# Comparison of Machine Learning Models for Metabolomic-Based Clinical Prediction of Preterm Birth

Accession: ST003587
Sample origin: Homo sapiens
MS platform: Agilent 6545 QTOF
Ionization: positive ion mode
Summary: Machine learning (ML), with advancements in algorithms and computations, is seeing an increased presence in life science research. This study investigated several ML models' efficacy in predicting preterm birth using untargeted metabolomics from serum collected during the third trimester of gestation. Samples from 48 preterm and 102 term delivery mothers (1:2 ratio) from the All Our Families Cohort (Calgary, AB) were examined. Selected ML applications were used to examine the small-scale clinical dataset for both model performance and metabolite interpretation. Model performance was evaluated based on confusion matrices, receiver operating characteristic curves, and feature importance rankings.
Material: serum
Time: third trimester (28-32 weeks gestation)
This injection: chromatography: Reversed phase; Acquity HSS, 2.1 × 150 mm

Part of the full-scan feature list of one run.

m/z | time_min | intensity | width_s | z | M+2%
251.139 | 5.67 | 4.7e4 | 3 | 1 | -
128.107 | 5.69 | 1.5e4 | 3 | 1 | -
179.105 | 5.69 | 1.4e4 | 3 | 1 | -
205.084 | 5.70 | 4.5e3 | 4 | - | -
229.141 | 5.72 | 7.0e4 | 3 | 1 | 1
493.298 | 5.72 | 6.9e3 | 7 | - | -
333.144 | 5.73 | 7.0e3 | 3 | 1 | -
287.147 | 5.73 | 2.3e4 | 3 | 1 | -
285.168 | 5.77 | 1.8e5 | 3 | 1 | -
253.141 | 5.77 | 6.4e3 | 4 | 1 | -
255.120 | 5.77 | 4.6e4 | 5 | 1 | -
205.060 | 5.78 | 3.2e4 | 3 | 1 | -
210.112 | 5.78 | 1.1e4 | 3 | 1 | -
331.209 | 5.80 | 4.4e4 | 6 | 1 | -
537.324 | 5.80 | 4.9e3 | 8 | 1 | -
249.109 | 5.82 | 1.5e4 | 2 | 1 | -
221.115 | 5.82 | 1.5e4 | 2 | 1 | -
135.555 | 5.82 | 1.2e4 | 9 | - | -
131.002 | 5.82 | 6.0e3 | 8 | - | -
251.088 | 5.83 | 4.4e3 | 8 | 1 | -
188.000 | 5.84 | 8.3e3 | 6 | 1 | 10
213.110 | 5.85 | 4.8e4 | 4 | 1 | 1
218.088 | 5.85 | 1.2e4 | 4 | 2 | -
247.086 | 5.85 | 6.6e3 | 4 | - | -
305.162 | 5.85 | 2.2e5 | 3 | 2 | -
210.102 | 5.85 | 1.9e5 | 4 | 2 | -
465.201 | 5.85 | 6.0e4 | 4 | 1 | 2
173.118 | 5.85 | 4.1e4 | 4 | 1 | -
275.080 | 5.85 | 3.1e4 | 5 | 1 | 1
434.159 | 5.85 | 1.7e4 | 3 | 1 | 4
482.190 | 5.85 | 1.0e4 | 3 | 1 | -
337.094 | 5.85 | 7.4e3 | 4 | 1 | 7
191.128 | 5.85 | 6.5e3 | 4 | 1 | -
99.080 | 5.85 | 6.2e3 | 6 | 1 | -
405.205 | 5.85 | 6.0e3 | 3 | 1 | 6
292.070 | 5.85 | 5.1e3 | 4 | 1 | -
455.171 | 5.85 | 4.4e3 | 4 | 1 | 36
130.123 | 5.91 | 1.5e5 | 3 | 1 | -
221.115 | 5.91 | 2.6e4 | 3 | 1 | -
239.126 | 5.91 | 1.7e4 | 5 | 1 | -
